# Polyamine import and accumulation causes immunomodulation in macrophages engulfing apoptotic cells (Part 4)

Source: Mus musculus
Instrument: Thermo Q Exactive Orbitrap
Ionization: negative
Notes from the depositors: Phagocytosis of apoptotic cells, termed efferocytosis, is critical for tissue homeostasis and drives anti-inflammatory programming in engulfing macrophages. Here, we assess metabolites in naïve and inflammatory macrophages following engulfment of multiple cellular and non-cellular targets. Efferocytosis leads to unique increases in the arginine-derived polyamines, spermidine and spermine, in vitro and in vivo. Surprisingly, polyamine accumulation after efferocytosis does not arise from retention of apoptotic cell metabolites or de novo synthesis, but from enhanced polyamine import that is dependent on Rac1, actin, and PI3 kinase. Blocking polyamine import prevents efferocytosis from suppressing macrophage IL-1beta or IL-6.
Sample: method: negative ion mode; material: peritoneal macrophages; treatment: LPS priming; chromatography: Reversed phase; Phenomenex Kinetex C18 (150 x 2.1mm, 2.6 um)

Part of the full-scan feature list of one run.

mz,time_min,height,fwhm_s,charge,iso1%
112.984,0.05,1.3e6,1,-,-
103.013,0.08,1.4e6,2,-,-
109.039,0.08,6.6e5,2,-,-
112.984,0.09,1.4e6,4,-,-
112.984,0.15,1.4e6,3,-,-
72.008,0.15,4.0e5,9,-,-
91.029,0.15,2.1e5,7,-,-
109.039,0.16,7.5e5,6,-,-
112.984,0.19,1.5e6,2,-,-
103.013,0.20,1.7e6,9,-,-
109.039,0.20,7.6e5,17,-,-
84.989,0.21,2.7e5,14,-,-
91.029,0.27,2.3e5,17,-,-
112.984,0.29,1.5e6,3,-,-
84.989,0.31,2.6e5,9,-,-
141.016,0.37,9.4e5,11,-,-
134.893,0.37,7.6e5,18,-,-
117.927,0.37,4.2e5,19,-,-
103.013,0.38,1.7e6,3,-,-
112.984,0.38,1.4e6,14,-,-
72.008,0.42,4.1e5,7,-,-
82.028,0.42,2.5e5,13,-,-
103.013,0.47,1.6e6,4,-,-
84.989,0.47,2.4e5,3,-,-
117.927,0.48,3.9e5,3,-,-
344.005,0.51,1.2e6,2,-,-
348.001,0.51,8.1e5,2,-,-
171.498,0.51,7.9e5,2,2,11
351.997,0.51,5.5e5,4,-,-
368.984,0.51,4.5e5,2,-,-
353.995,0.51,2.3e5,4,-,-
342.997,0.51,2.3e5,2,-,-
370.980,0.51,1.7e5,2,-,-
347.003,0.51,6.5e6,3,-,-
96.968,0.51,3.2e6,1,-,-
348.998,0.51,2.4e6,3,1,12
173.498,0.51,6.0e5,3,2,15
351.012,0.51,4.4e5,2,1,11
677.040,0.51,2.8e5,2,1,32
352.996,0.51,2.6e5,4,-,-
174.496,0.51,2.3e5,3,2,20
172.997,0.52,6.1e6,3,1,1
173.995,0.52,2.5e6,3,1,2
343.995,0.52,1.3e6,4,1,11
69.008,0.52,2.6e5,8,-,-
173.496,0.52,2.3e5,5,2,38
217.002,0.52,1.6e5,2,-,-
444.980,0.53,9.4e5,4,-,-
68.013,0.53,5.6e5,16,-,-
174.946,0.53,4.8e5,1,-,-
446.975,0.53,3.4e5,5,-,-
448.989,0.53,3.0e5,3,1,14
164.956,0.53,2.9e5,2,-,-
178.972,0.53,2.0e5,1,-,-
338.988,0.53,7.5e5,4,1,8
72.008,0.53,4.3e5,2,-,-
168.990,0.53,4.3e5,5,-,-
318.511,0.53,2.0e5,2,-,-
546.966,0.53,1.7e5,3,1,12
164.010,0.54,4.7e7,3,2,11
427.007,0.54,3.4e6,4,1,12
136.890,0.54,1.4e6,1,-,-
524.984,0.54,1.3e6,4,1,12
166.007,0.54,1.0e6,4,2,12
622.961,0.54,3.7e5,4,-,-
542.956,0.54,3.6e5,6,-,-
659.067,0.54,2.4e5,3,1,24
720.937,0.54,2.1e5,4,-,-
855.021,0.54,1.7e5,2,1,25
329.030,0.54,8.5e6,4,1,11
378.018,0.54,5.6e5,3,-,-
757.044,0.54,3.2e5,2,1,23
165.008,0.54,3.0e5,3,2,17
96.959,0.55,2.9e6,1,-,-
261.072,0.55,7.1e5,3,1,12
233.077,0.55,3.0e5,4,1,10
389.050,0.55,2.1e5,2,-,-
291.083,0.55,1.9e7,3,1,10
174.040,0.55,1.1e6,3,1,6
289.067,0.55,7.7e5,3,1,14
206.869,0.55,7.4e5,3,-,-
170.832,0.55,5.2e5,3,-,-
201.087,0.55,5.0e5,3,1,9
184.985,0.55,3.6e5,5,-,-
168.835,0.55,3.6e5,3,-,-
146.865,0.55,3.2e5,2,-,-
145.037,0.55,2.8e5,4,-,-
215.067,0.55,2.2e5,4,-,-
157.097,0.55,2.0e5,3,-,-
562.930,0.55,1.6e5,2,-,-
132.945,0.56,2.1e7,2,-,-
96.959,0.56,3.3e6,2,-,-
191.019,0.56,1.3e6,5,1,7
268.870,0.56,7.6e5,4,-,-
194.936,0.56,7.4e5,3,-,-
132.029,0.56,6.1e5,6,-,-
208.866,0.56,4.7e5,3,-,-
172.829,0.56,2.5e5,3,-,-
270.867,0.56,2.5e5,3,-,-
147.029,0.56,1.6e5,4,-,-
